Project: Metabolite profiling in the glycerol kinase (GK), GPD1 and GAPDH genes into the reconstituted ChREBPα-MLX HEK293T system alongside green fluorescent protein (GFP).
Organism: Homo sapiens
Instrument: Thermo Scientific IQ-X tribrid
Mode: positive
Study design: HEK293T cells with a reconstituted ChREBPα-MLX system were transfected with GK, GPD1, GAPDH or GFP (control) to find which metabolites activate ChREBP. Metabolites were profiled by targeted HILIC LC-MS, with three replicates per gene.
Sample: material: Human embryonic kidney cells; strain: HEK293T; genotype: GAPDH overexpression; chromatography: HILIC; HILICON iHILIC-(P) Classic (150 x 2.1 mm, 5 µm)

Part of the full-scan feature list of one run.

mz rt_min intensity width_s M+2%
225.112 1.71 6.4e5 28 -
311.186 1.71 6.2e5 12 -
84.509 1.71 6.1e5 7 -
285.170 1.71 5.9e5 13 -
281.175 1.71 5.7e5 13 -
742.575 1.71 5.5e5 7 -
84.511 1.71 4.4e5 7 -
181.122 1.71 4.4e5 18 -
330.192 1.71 4.3e5 9 -
181.086 1.71 4.3e5 18 -
314.160 1.71 4.1e5 7 -
374.218 1.71 4.1e5 10 -
279.159 1.71 4.1e5 13 -
814.631 1.71 4.0e5 6 -
84.285 1.71 3.9e5 6 -
239.164 1.71 3.6e5 10 -
87.400 1.71 3.5e5 6 -
339.180 1.71 3.2e5 13 -
325.165 1.71 3.1e5 12 -
316.212 1.71 3.0e5 9 -
249.149 1.71 3.0e5 12 -
84.620 1.71 2.8e5 6 -
344.207 1.71 2.7e5 9 -
221.117 1.71 2.5e5 18 -
184.073 1.71 2.4e5 6 -
87.401 1.71 2.4e5 6 -
360.239 1.71 2.2e5 9 -
311.149 1.71 2.2e5 22 -
388.234 1.71 2.1e5 9 -
355.212 1.71 2.0e5 15 -
390.213 1.71 1.9e5 16 -
320.207 1.71 1.9e5 12 -
321.170 1.71 1.9e5 12 -
800.617 1.71 1.8e5 6 -
223.169 1.71 1.7e5 12 -
221.154 1.71 1.7e5 16 -
165.127 1.71 1.5e5 16 -
293.138 1.71 1.5e5 21 -
288.191 1.71 1.4e5 7 -
383.207 1.71 1.3e5 10 -
371.207 1.71 1.3e5 13 -
257.175 1.71 1.3e5 12 -
358.187 1.71 1.3e5 18 -
161.133 1.71 1.2e5 16 -
395.206 1.71 1.1e5 13 -
363.218 1.71 9.7e4 10 -
137.060 1.71 9.1e4 16 -
720.552 1.74 7.0e5 6 -
690.544 1.74 6.9e5 6 -
297.170 1.74 6.9e5 13 -
193.122 1.74 6.8e5 15 -
269.175 1.74 6.8e5 13 -
692.559 1.74 6.7e5 6 -
81.396 1.74 5.8e5 6 -
167.107 1.74 5.8e5 18 -
195.102 1.74 5.4e5 16 -
265.144 1.74 5.1e5 12 -
328.223 1.74 5.0e5 10 -
235.133 1.74 4.5e5 16 -
299.149 1.74 4.0e5 15 -
123.117 1.74 3.8e5 15 -
770.510 1.74 3.7e5 7 -
81.506 1.74 3.3e5 6 -
798.541 1.74 3.3e5 9 -
151.112 1.74 3.2e5 21 -
125.096 1.74 3.2e5 18 -
297.133 1.74 3.0e5 9 -
360.202 1.74 2.9e5 10 -
183.137 1.74 2.8e5 10 -
329.196 1.74 2.8e5 10 -
327.217 1.74 2.8e5 13 -
81.507 1.74 2.5e5 6 -
260.186 1.74 2.4e5 9 -
219.138 1.74 2.1e5 15 -
228.196 1.74 2.1e5 10 -
343.212 1.74 2.0e5 12 -
265.180 1.74 1.9e5 13 -
230.139 1.74 1.8e5 16 -
390.249 1.74 1.8e5 6 -
796.526 1.74 1.8e5 7 -
175.112 1.74 1.6e5 16 -
355.175 1.74 1.6e5 13 -
337.165 1.74 1.6e5 13 -
357.191 1.74 1.6e5 13 -
304.212 1.74 1.5e5 13 -
397.222 1.74 1.5e5 12 -
147.117 1.74 1.4e5 12 -
189.127 1.74 1.4e5 12 -
222.113 1.74 1.3e5 9 -
418.244 1.74 1.3e5 7 -
318.137 1.74 1.3e5 12 -
217.122 1.74 1.2e5 12 -
241.180 1.74 1.0e5 18 -
237.149 1.76 6.3e5 13 -
111.080 1.76 6.3e5 13 -
255.159 1.76 6.1e5 15 -
315.181 1.76 5.9e5 9 -
243.123 1.76 5.9e5 22 -
692.523 1.76 5.6e5 6 -
251.164 1.76 5.6e5 15 -
205.122 1.76 4.5e5 9 -
341.196 1.76 4.2e5 13 -
227.092 1.76 4.1e5 7 -
327.180 1.76 4.0e5 12 -
113.060 1.76 3.9e5 24 -
302.160 1.76 3.2e5 25 -
169.122 1.76 3.1e5 15 -
243.159 1.76 3.0e5 16 -
237.112 1.76 2.8e5 21 -
346.223 1.76 2.7e5 12 -
346.187 1.76 2.6e5 12 -
235.169 1.76 2.0e5 15 -
149.096 1.76 1.6e5 21 -
233.154 1.76 1.6e5 13 -
191.143 1.76 1.4e5 15 -
233.117 1.76 1.3e5 12 -
93.070 1.76 1.3e5 24 -
359.208 1.76 1.3e5 15 -
341.159 1.76 1.2e5 9 -
385.222 1.76 1.2e5 10 -
404.229 1.76 1.2e5 9 -
143.107 1.76 1.2e5 22 -
329.160 1.76 1.2e5 12 -
343.175 1.76 1.1e5 27 -
195.138 1.79 6.9e5 18 -
301.165 1.79 6.5e5 7 -
157.086 1.79 5.9e5 6 -
171.102 1.79 5.5e5 34 -
109.101 1.79 5.1e5 18 -
313.165 1.79 5.0e5 12 -
209.154 1.79 4.9e5 9 -
279.094 1.79 3.7e5 9 -
177.127 1.79 3.4e5 13 -
273.170 1.79 3.2e5 12 -
215.092 1.79 3.2e5 6 -
99.044 1.79 3.0e5 12 -
190.053 1.79 3.0e5 6 -
376.234 1.79 2.7e5 12 -
287.186 1.79 2.7e5 13 -
135.117 1.79 2.6e5 13 -
261.133 1.79 2.5e5 6 -
155.070 1.79 2.3e5 25 -
125.060 1.79 1.9e5 28 -
262.129 1.79 1.9e5 6 -
191.107 1.79 1.8e5 21 -
111.044 1.79 1.6e5 16 -
133.101 1.79 1.6e5 15 -
278.160 1.81 7.0e5 6 -
109.065 1.81 7.0e5 10 -
121.101 1.81 6.9e5 18 -
227.164 1.81 6.5e5 6 -
139.112 1.81 6.2e5 15 -
215.128 1.81 6.2e5 7 -
213.149 1.81 5.2e5 12 -
237.133 1.81 5.2e5 6 -
199.097 1.81 4.5e5 24 -
101.060 1.81 4.5e5 12 -
273.091 1.81 4.3e5 7 -
273.134 1.81 4.0e5 7 -
107.086 1.81 2.8e5 18 -
232.154 1.81 2.7e5 7 -
311.090 1.81 2.7e5 6 -
151.075 1.81 2.5e5 21 -
275.149 1.81 2.4e5 7 -
228.123 1.81 2.4e5 7 -
289.201 1.81 2.0e5 7 -
514.288 1.81 1.9e5 6 -
135.081 1.81 1.8e5 15 -
153.128 1.81 1.8e5 12 -
295.116 1.81 1.6e5 7 -
119.086 1.81 1.6e5 16 -
259.118 1.81 1.5e5 6 -
113.096 1.81 1.5e5 7 -
161.096 1.81 1.3e5 18 -
127.112 1.81 1.3e5 15 -
159.117 1.81 1.0e5 12 -
201.112 1.84 5.9e5 7 -
180.102 1.84 5.9e5 6 -
259.154 1.84 5.7e5 7 -
216.160 1.84 4.3e5 6 -
466.330 1.84 4.3e5 6 -
185.117 1.84 3.1e5 21 -
127.075 1.84 2.9e5 10 -
332.164 1.84 2.8e5 7 -
173.117 1.84 2.8e5 9 -
331.176 1.84 2.7e5 9 -
246.134 1.84 2.4e5 12 -
362.218 1.84 2.4e5 12 -
187.097 1.84 2.3e5 13 -
729.591 1.84 2.1e5 4 -
285.133 1.84 1.9e5 29 -
199.133 1.84 1.9e5 21 -
317.196 1.84 1.9e5 9 -
99.080 1.84 1.8e5 19 -
186.058 1.84 1.8e5 4 -
231.159 1.84 1.7e5 6 -
334.223 1.84 1.4e5 9 -
264.181 1.84 1.4e5 10 -
303.181 1.84 1.4e5 15 -
237.124 1.84 1.2e5 9 -
353.158 1.84 1.1e5 12 -
224.128 1.84 1.0e5 9 -
369.132 1.84 9.7e4 7 -
121.065 1.84 9.0e4 6 -
309.132 1.84 8.8e4 6 -
652.412 1.86 6.5e5 6 -
464.314 1.86 5.7e5 6 -
696.438 1.86 5.1e5 6 -
162.058 1.86 4.7e5 6 -
167.070 1.86 3.6e5 7 -
526.293 1.86 3.2e5 6 -
740.465 1.86 3.1e5 6 -
402.234 1.86 2.9e5 6 -
334.187 1.86 2.9e5 15 -
202.108 1.86 2.6e5 7 -
158.081 1.86 2.4e5 6 -
127.056 1.86 2.4e5 6 -
379.250 1.86 1.8e5 6 -
97.101 1.86 1.7e5 9 -
385.245 1.86 1.6e5 10 -
345.191 1.86 1.6e5 10 -
297.110 1.86 1.1e5 7 -
129.055 1.86 9.4e4 9 -
173.081 1.86 9.0e4 15 -
675.544 1.88 6.0e5 6 -
225.149 1.88 5.4e5 18 -
207.138 1.88 4.5e5 18 -
117.091 1.88 4.3e5 6 -
261.170 1.88 4.1e5 9 -
259.170 1.88 3.3e5 7 -
268.176 1.88 3.1e5 6 -
302.171 1.88 2.8e5 10 -
314.208 1.88 2.2e5 10 -
278.197 1.88 1.8e5 7 -
281.096 1.88 1.6e5 7 -
153.074 1.88 1.2e5 6 -
271.118 1.88 1.1e5 9 -
303.217 1.88 8.7e4 12 -
305.196 1.88 7.5e4 12 -
223.154 1.91 4.5e5 6 -
163.112 1.91 3.5e5 9 -
156.138 1.91 3.3e5 6 -
188.128 1.91 3.2e5 10 -
232.118 1.91 1.8e5 12 -
171.065 1.91 1.7e5 7 -
131.070 1.91 1.7e5 21 -
360.192 1.91 1.3e5 15 -
290.269 1.91 1.3e5 4 -
213.124 1.91 1.2e5 10 -
200.128 1.91 1.2e5 4 -
295.166 1.91 1.1e5 9 -
210.134 1.91 8.3e4 7 -
206.085 1.91 8.2e4 12 -
358.208 1.93 6.4e5 7 -
203.139 1.93 5.5e5 18 -
202.086 1.93 4.2e5 6 -
371.229 1.93 1.8e5 9 -
244.118 1.93 1.7e5 9 -
296.117 1.93 1.7e5 6 -
328.187 1.93 1.2e5 16 -
172.153 1.93 1.2e5 67 -
239.106 1.93 9.7e4 10 -
233.096 1.93 7.8e4 6 -
226.144 1.93 7.0e4 18 -
192.069 1.96 6.3e5 7 -
263.139 1.96 5.1e5 12 -
426.359 1.96 2.2e5 6 -
176.092 1.96 2.0e5 9 -
368.230 1.96 1.9e5 7 -
313.105 1.96 1.8e5 7 -
198.113 1.96 1.7e5 7 -
150.058 1.96 1.2e5 7 -
247.154 1.96 1.1e5 10 -
274.129 1.96 1.1e5 19 -
174.055 1.96 1.1e5 4 -
152.107 1.96 9.0e4 7 -
274.111 1.96 6.1e4 7 -
364.197 1.96 5.4e4 10 -
550.387 1.98 5.4e5 7 -
452.278 1.98 4.4e5 7 -
235.118 1.98 4.2e5 6 -
506.361 1.98 4.0e5 7 -
209.139 1.98 3.6e5 6 -
436.356 1.98 3.5e5 6 -
329.317 1.98 3.1e5 6 -
306.155 1.98 2.4e5 10 -
179.128 1.98 2.4e5 6 -
202.144 1.98 2.3e5 7 -
186.113 1.98 2.1e5 9 -
320.171 1.98 2.0e5 27 -
572.371 1.98 1.8e5 4 -
194.048 1.98 1.5e5 7 -
399.359 1.98 1.4e5 6 -
332.182 1.98 1.3e5 7 -
216.069 1.98 1.1e5 13 -
494.361 1.98 9.4e4 6 -
299.090 1.98 4.5e4 9 -
163.133 1.98 3.6e4 32 -
201.112 2.01 6.4e5 6 -
400.343 2.01 5.4e5 6 -
104.071 2.01 5.3e5 22 -
184.133 2.01 4.9e5 7 -
210.076 2.01 4.1e5 6 -
166.086 2.01 3.4e5 9 -
179.070 2.01 3.2e5 6 -
568.340 2.01 3.1e5 6 -
440.314 2.01 2.6e5 6 -
570.356 2.01 2.3e5 6 -
376.154 2.01 2.2e5 6 -
262.238 2.01 2.1e5 6 -
306.137 2.01 1.8e5 9 -
288.127 2.01 1.7e5 7 -
248.149 2.01 1.5e5 18 -
306.192 2.01 1.5e5 16 -
136.076 2.01 1.4e5 5 -
220.064 2.01 1.3e5 9 -
189.112 2.01 1.2e5 6 -
268.139 2.01 1.2e5 5 -
178.053 2.01 9.3e4 6 -
318.148 2.01 9.2e4 6 -
144.102 2.01 7.7e4 7 -
340.197 2.01 7.0e4 7 -
242.139 2.01 5.6e4 18 -
358.197 2.01 5.5e4 16 -
133.079 2.01 5.1e4 12 -
304.187 2.01 3.9e4 9 -
546.355 2.03 3.8e5 6 -
196.064 2.03 2.2e5 6 -
261.132 2.03 2.0e5 6 -
277.165 2.03 1.7e5 6 -
203.049 2.03 1.7e5 6 -
398.327 2.03 1.7e5 6 -
294.191 2.03 1.5e5 5 -
100.076 2.03 1.5e5 6 -
315.121 2.03 1.4e5 7 -
344.182 2.03 9.2e4 20 -
275.106 2.03 9.0e4 12 -
261.145 2.03 8.2e4 6 -
265.129 2.03 5.3e4 7 -
120.081 2.03 3.7e4 21 -
560.312 2.06 6.0e5 7 -
510.356 2.06 4.7e5 6 -
226.129 2.06 4.6e5 6 -
371.328 2.06 3.5e5 6 -
408.324 2.06 1.8e5 6 -
138.055 2.06 1.7e5 4 -
250.988 2.06 1.6e5 15 -
245.175 2.06 8.3e4 9 -
205.143 2.06 7.5e4 9 -
282.279 2.08 6.4e5 6 -
301.285 2.08 5.3e5 6 -
508.340 2.08 4.9e5 6 -
330.203 2.08 3.3e5 11 -
165.113 2.08 2.2e5 8 -
224.059 2.08 1.7e5 14 -
223.108 2.08 1.5e5 8 -
192.160 2.08 1.2e5 8 -
250.129 2.08 1.2e5 11 -
351.192 2.08 1.2e5 6 -
187.133 2.08 9.6e4 12 -
317.207 2.08 8.8e4 8 -
312.182 2.08 6.4e4 10 -
200.184 2.08 6.2e4 109 -
242.175 2.08 5.2e4 14 -
114.091 2.11 4.9e5 6 -
174.113 2.11 4.4e5 15 -
240.181 2.11 4.0e5 6 -
370.296 2.11 1.8e5 6 -
102.037 2.11 9.9e4 11 -
131.016 2.11 8.9e4 8 -
482.405 2.11 6.7e4 20 -
130.032 2.11 6.5e4 6 -
256.156 2.11 5.8e4 6 -
150.055 2.13 4.2e5 8 -
233.150 2.13 3.9e5 9 -
83.060 2.13 3.3e5 77 -
124.076 2.13 2.7e5 11 -
184.097 2.13 2.4e5 8 -
182.081 2.13 2.4e5 6 -
298.274 2.13 2.4e5 8 -
229.119 2.13 2.2e5 6 -
205.064 2.13 1.9e5 6 -
252.090 2.13 1.8e5 8 -
493.377 2.13 1.4e5 6 -
250.165 2.13 1.1e5 8 -
162.076 2.13 1.1e5 11 -
233.139 2.13 1.1e5 9 -
206.048 2.13 1.1e5 11 -
98.060 2.13 9.8e4 8 -
235.076 2.13 8.3e4 11 -
345.214 2.13 6.7e4 14 -
117.102 2.13 5.8e4 31 -
268.264 2.13 4.9e4 8 -
175.097 2.13 4.3e4 14 -
285.091 2.16 4.0e5 5 -
277.119 2.16 3.5e5 6 -
172.097 2.16 2.4e5 11 -
162.058 2.16 2.3e5 5 -
217.064 2.16 2.1e5 5 -
207.124 2.16 2.0e5 103 -
